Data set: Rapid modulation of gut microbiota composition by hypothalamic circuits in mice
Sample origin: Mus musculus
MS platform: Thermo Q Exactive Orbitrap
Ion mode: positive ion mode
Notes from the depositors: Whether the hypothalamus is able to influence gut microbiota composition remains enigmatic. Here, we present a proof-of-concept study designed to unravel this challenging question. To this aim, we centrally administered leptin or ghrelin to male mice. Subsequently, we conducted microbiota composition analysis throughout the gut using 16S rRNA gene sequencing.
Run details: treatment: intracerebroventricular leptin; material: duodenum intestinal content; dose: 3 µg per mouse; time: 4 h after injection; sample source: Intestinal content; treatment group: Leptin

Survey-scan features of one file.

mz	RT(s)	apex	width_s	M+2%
262.907	787	5.3e4	29	-
335.156	787	4.9e4	23	-
100.076	790	1.5e6	29	-
74.060	790	1.4e6	26	-
126.055	790	5.8e5	19	-
67.042	790	4.5e5	23	-
189.123	790	3.5e5	61	-
121.076	790	2.5e5	26	-
114.128	790	2.0e5	16	-
215.139	790	1.8e5	13	-
229.155	790	1.5e5	16	-
192.102	790	1.4e5	19	-
136.076	790	1.4e5	308	-
141.066	790	1.3e5	61	-
319.125	790	1.3e5	19	-
201.123	790	1.2e5	19	-
128.143	790	1.1e5	16	-
151.087	790	9.2e4	35	-
217.155	790	9.1e4	23	-
282.119	790	9.1e4	10	-
245.186	790	8.5e4	52	-
199.108	790	6.8e4	19	-
166.094	790	6.2e4	29	-
222.149	790	5.8e4	87	-
210.112	790	5.2e4	32	-
158.081	790	5.2e4	100	-
158.922	790	4.9e4	29	-
127.050	790	4.8e4	39	-
196.097	790	4.7e4	61	-
426.320	790	4.7e4	19	-
241.129	790	4.4e4	39	-
171.076	790	4.4e4	36	-
181.097	790	4.0e4	19	-
185.092	790	3.9e4	52	-
138.055	790	3.7e4	23	-
373.281	793	4.3e5	16	-
142.948	793	3.2e5	32	-
401.287	793	3.1e5	19	-
204.098	793	2.7e5	13	-
266.160	793	2.2e5	16	-
164.930	793	6.2e4	29	-
368.229	793	5.0e4	19	-
187.144	793	4.9e4	26	-
223.988	793	4.2e4	39	-
152.022	793	4.0e4	13	-
233.149	793	2.8e4	19	-
141.113	797	9.9e5	26	-
79.990	797	7.1e5	19	-
227.125	797	7.0e5	23	-
114.062	797	3.8e5	84	-
601.334	797	1.6e5	16	-
484.324	797	1.5e5	16	-
156.077	797	7.2e4	68	-
123.100	797	7.0e4	122	-
158.964	797	6.3e4	19	-
234.956	797	6.1e4	29	-
306.279	797	5.7e4	109	-
145.986	797	5.4e4	48	-
148.994	797	5.3e4	23	-
610.539	797	5.3e4	55	-
228.196	797	5.1e4	81	-
300.201	797	4.4e4	26	-
103.955	797	3.8e4	35	-
227.925	797	3.5e4	19	-
134.071	797	2.8e4	16	-
540.314	800	4.1e5	13	-
81.047	800	1.3e5	19	-
110.059	800	1.2e5	116	-
106.052	800	7.2e4	35	-
81.048	800	5.5e4	26	-
183.989	800	3.4e4	32	-
552.314	803	1.5e5	16	-
258.128	806	1.2e6	16	-
83.058	806	4.9e5	48	-
276.661	806	3.4e5	13	-
258.080	806	2.6e5	13	-
178.106	806	1.2e5	39	-
364.065	806	1.1e5	26	-
161.079	806	6.7e4	148	-
184.073	809	1.7e6	13	-
296.065	809	1.7e6	19	8
64.526	809	1.4e6	13	-
104.107	809	1.2e6	19	-
794.298	809	9.0e5	13	-
131.081	809	5.7e5	16	-
67.042	809	5.7e5	13	-
98.983	809	5.5e5	13	-
117.066	809	5.3e5	16	-
553.169	809	3.9e5	13	-
542.173	809	2.4e5	13	-
166.062	809	1.8e5	13	-
64.777	809	1.5e5	13	-
173.129	809	1.3e5	10	-
443.589	809	1.2e5	13	-
110.020	809	1.2e5	97	-
107.060	809	8.0e4	39	-
192.108	809	6.0e4	93	-
308.090	813	6.2e5	13	-
86.096	813	5.0e5	68	-
258.217	813	4.6e5	13	-
371.169	813	4.3e5	16	-
382.226	813	3.5e5	13	-
591.350	813	2.6e5	13	-
83.065	813	1.2e5	29	-
358.035	813	1.0e5	16	-
159.113	813	9.7e4	23	-
96.057	813	8.7e4	42	-
92.002	813	6.0e4	32	-
83.058	816	4.6e5	61	-
138.103	816	2.9e5	16	-
60.081	816	2.9e5	61	-
100.076	819	1.6e6	26	-
79.990	819	6.9e5	29	-
368.229	819	6.9e5	13	-
387.271	819	5.7e5	10	-
163.071	819	5.4e5	13	-
372.310	819	1.4e5	186	-
110.057	819	9.5e4	39	-
233.106	819	9.1e4	19	-
153.102	819	4.1e4	58	-
502.498	819	4.0e4	48	-
456.318	822	3.3e5	16	-
169.097	822	2.9e5	29	-
608.089	822	2.4e5	13	-
625.115	822	2.3e5	13	-
138.058	822	1.8e5	16	-
114.055	822	1.0e5	13	-
105.070	822	1.0e5	58	-
150.077	822	8.5e4	74	-
148.043	822	7.0e4	16	-
348.310	822	5.7e4	16	-
176.103	822	5.3e4	19	-
95.056	822	5.0e4	170	-
149.071	822	4.7e4	19	-
759.571	822	4.0e4	93	-
120.090	822	3.6e4	55	-
124.087	822	3.3e4	19	-
139.119	825	1.6e6	84	-
123.055	825	1.5e6	64	-
62.060	825	8.7e5	64	-
79.029	825	6.2e5	55	-
324.059	825	1.8e5	13	-
90.977	825	1.1e5	35	-
164.008	825	9.2e4	29	-
155.118	825	7.9e4	190	-
182.092	825	6.3e4	16	-
217.155	825	5.9e4	35	-
132.113	825	5.8e4	35	-
107.053	825	5.1e4	42	-
138.066	825	4.8e4	51	-
83.069	825	4.3e4	61	-
174.128	825	3.2e4	48	-
437.251	829	6.7e5	16	-
142.026	829	5.5e5	35	-
114.070	829	5.4e5	26	-
114.099	829	1.9e5	19	-
107.967	829	1.6e5	35	-
219.129	829	1.4e5	13	-
142.948	829	1.3e5	32	-
868.442	829	1.1e5	13	-
474.292	829	1.0e5	13	-
283.101	829	9.0e4	16	-
183.989	829	6.6e4	55	-
209.946	829	6.6e4	42	-
148.993	829	6.3e4	35	-
146.060	829	5.9e4	183	-
158.964	829	5.9e4	45	-
430.302	829	5.7e4	19	-
346.041	829	4.8e4	13	-
95.057	829	4.4e4	23	-
175.116	829	4.4e4	39	-
121.076	829	4.3e4	23	-
100.051	829	4.2e4	26	-
155.069	829	4.0e4	29	-
132.143	829	3.8e4	45	-
139.988	829	3.8e4	58	-
126.128	829	3.8e4	19	-
89.079	829	3.3e4	23	-
374.182	832	2.8e5	13	-
81.064	832	5.9e4	372	-
321.140	832	4.3e4	16	-
121.081	832	4.3e4	39	-
396.310	835	3.2e4	45	-
193.082	838	4.9e5	13	-
234.108	838	2.9e5	23	-
105.110	838	6.3e4	23	-
116.067	838	5.0e4	45	-
118.075	838	4.4e4	45	-
375.259	838	4.4e4	16	-
158.081	838	4.3e4	55	-
164.107	838	3.8e4	48	-
345.249	842	1.3e5	23	-
245.186	842	9.6e4	16	-
166.081	842	7.6e4	35	-
97.076	842	6.9e4	116	-
178.123	842	4.9e4	52	-
144.982	845	1.2e6	142	-
536.442	845	5.2e5	16	-
359.265	845	4.8e5	13	-
209.052	845	1.2e5	29	-
360.166	845	5.9e4	13	-
242.150	845	4.4e4	35	-
95.064	845	4.2e4	39	-
103.955	845	4.1e4	58	-
214.253	845	3.5e4	42	-
190.144	845	3.4e4	48	-
210.112	845	3.1e4	19	-
380.327	845	3.1e4	42	-
148.080	845	3.0e4	48	-
228.123	845	2.9e4	48	-
137.046	848	1.2e6	23	-
227.125	848	1.0e6	55	-
141.113	848	9.3e5	228	6
121.065	848	7.7e5	42	-
79.990	848	6.9e5	23	-
136.048	848	4.9e5	51	-
83.058	848	4.5e5	61	-
94.045	848	3.0e5	16	-
70.065	848	2.7e5	64	-
379.146	848	1.8e5	13	-
90.052	848	1.4e5	29	-
110.060	848	1.3e5	58	-
515.775	848	1.2e5	13	-
387.271	848	1.1e5	19	-
460.313	848	1.1e5	13	-
204.087	848	1.1e5	151	-
180.087	848	7.7e4	35	-
130.061	848	7.3e4	192	-
177.996	848	6.9e4	29	-
773.372	848	6.6e4	13	-
152.022	848	6.5e4	51	-
228.196	848	6.0e4	51	-
84.066	848	5.8e4	26	-
166.098	848	5.8e4	19	-
190.107	848	5.7e4	51	-
203.007	848	5.3e4	32	-
377.324	848	4.8e4	52	-
175.111	848	4.8e4	39	-
115.050	848	4.8e4	138	-
196.097	848	4.8e4	48	-
90.078	848	4.7e4	68	-
103.054	848	4.6e4	52	-
486.303	848	4.4e4	13	-
90.032	848	4.2e4	58	-
638.571	848	4.2e4	61	-
73.084	848	4.0e4	55	-
87.055	848	3.9e4	48	-
222.149	848	3.7e4	55	-
146.096	848	3.6e4	22	-
154.990	848	3.5e4	16	-
214.118	848	3.4e4	29	-
150.091	848	3.3e4	39	-
162.058	848	3.1e4	51	-
377.299	848	2.7e4	29	-
158.154	848	2.6e4	16	-
185.128	848	2.6e4	16	-
220.093	851	2.1e5	13	-
614.387	851	1.9e5	16	-
114.034	851	1.7e5	61	-
456.292	851	1.4e5	13	-
114.055	851	1.1e5	32	-
90.059	851	8.7e4	29	-
228.650	851	6.8e4	13	-
167.083	851	5.0e4	58	-
181.072	851	4.3e4	26	-
154.036	851	3.7e4	35	-
545.304	858	2.1e5	16	-
115.072	858	7.1e4	97	-
230.186	858	3.7e4	48	-
112.006	858	2.9e4	19	-
61.040	861	3.8e5	64	-
123.040	861	1.9e5	99	-
342.156	861	1.7e5	16	-
168.025	861	1.4e5	32	-
83.041	861	1.3e5	32	-
166.051	861	1.3e5	115	-
265.015	861	1.1e5	29	-
506.275	861	1.0e5	13	-
116.073	861	8.5e4	71	-
170.041	861	7.3e4	32	-
124.024	861	6.1e4	103	-
370.208	861	6.0e4	16	-
340.198	864	3.7e5	13	-
269.160	864	2.3e5	16	-
110.008	864	1.9e5	32	-
536.255	864	1.9e5	13	-
331.234	864	1.4e5	19	-
274.212	864	7.5e4	26	-
193.063	864	7.0e4	93	-
287.117	867	9.0e5	13	-
431.171	867	1.7e5	10	-
194.059	867	1.1e5	90	-
202.155	867	3.3e4	51	-
536.442	871	3.4e5	13	-
184.058	874	1.7e5	19	-
480.646	874	9.7e4	13	-
92.002	874	4.8e4	32	-
185.071	877	8.4e5	16	-
389.122	877	7.5e5	19	-
125.000	877	7.3e5	16	-
192.062	877	6.6e5	90	-
222.029	877	6.4e5	16	-
67.042	877	5.0e5	269	-
94.045	877	3.8e5	67	-
469.657	877	3.7e5	16	-
293.074	877	3.1e5	22	-
98.984	877	2.9e5	16	-
166.026	877	2.9e5	16	-
561.191	877	2.6e5	13	-
215.571	877	2.6e5	13	-
572.187	877	2.2e5	16	-
110.008	877	2.1e5	77	-
252.048	877	1.6e5	32	-
91.783	877	1.2e5	13	-
302.566	877	1.1e5	16	-
164.067	877	1.1e5	90	-
140.011	877	9.4e4	16	-
114.558	877	8.8e4	58	-
84.066	877	8.1e4	42	-
80.973	877	7.9e4	13	-
770.846	877	7.1e4	13	-
195.087	877	6.3e4	54	-
312.069	877	4.6e4	22	-
378.124	880	5.3e5	19	-
286.591	880	5.2e5	19	-
184.139	880	4.4e5	19	-
184.009	880	2.2e5	19	-
83.081	880	2.1e5	32	-
184.094	880	1.8e5	16	-
394.099	880	9.1e4	13	-
184.037	880	8.8e4	13	-
83.067	880	8.6e4	10	-
287.590	880	8.0e4	13	-
283.998	880	6.8e4	22	-
169.046	880	6.5e4	58	-
188.070	880	4.1e4	86	-
297.132	883	7.2e5	19	-
83.063	883	5.1e5	38	-
278.160	883	3.2e5	13	-
359.240	883	2.9e5	16	-
474.267	883	2.6e5	13	-
435.114	883	1.5e5	22	-
205.097	883	1.3e5	179	-
132.107	883	1.1e5	13	-
171.076	883	1.0e5	45	-
442.277	883	9.5e4	13	-
219.134	883	6.5e4	51	-
137.071	883	5.9e4	116	-
183.085	883	5.1e4	103	-
154.086	883	5.0e4	135	-
150.128	883	4.1e4	90	-
131.120	883	4.0e4	148	-
168.066	883	3.9e4	29	-
137.046	887	1.6e6	22	-
121.065	887	1.5e6	19	-
105.042	887	1.3e6	16	-
62.060	887	1.3e6	61	-
123.055	887	1.0e6	22	-
177.102	887	8.6e5	64	-
269.160	887	7.6e5	13	-
428.286	887	7.6e5	13	-
79.990	887	6.9e5	48	-
86.096	887	6.0e5	54	-
111.044	887	3.8e5	13	-
86.071	887	3.5e5	183	-
189.123	887	3.5e5	26	-
70.065	887	3.2e5	48	-
161.092	887	3.1e5	16	-
87.044	887	2.9e5	13	-
144.081	887	2.9e5	26	-
60.081	887	2.7e5	16	-
117.066	887	2.6e5	22	-
134.081	887	2.5e5	16	-
131.081	887	2.4e5	26	-
148.097	887	2.4e5	32	-
161.107	887	2.0e5	54	-
187.108	887	1.9e5	29	-
415.175	887	1.8e5	16	-
89.071	887	1.7e5	581	-
128.082	887	1.7e5	479	-
152.054	887	1.7e5	13	-
160.097	887	1.7e5	173	-
215.139	887	1.5e5	22	-
376.296	887	1.4e5	186	-
141.066	887	1.3e5	51	-
114.055	887	1.3e5	38	-
229.155	887	1.2e5	19	-
180.102	887	1.1e5	42	-
157.097	887	1.0e5	141	-
126.091	887	8.8e4	16	-
190.107	887	8.5e4	29	-
158.118	887	8.4e4	35	-
146.165	887	8.1e4	32	-
217.154	887	7.9e4	10	-
101.071	887	7.8e4	39	-
149.074	887	7.3e4	48	-
211.056	887	6.2e4	74	-
136.043	887	6.0e4	16	-
154.097	887	5.9e4	45	-
93.065	887	5.8e4	115	-
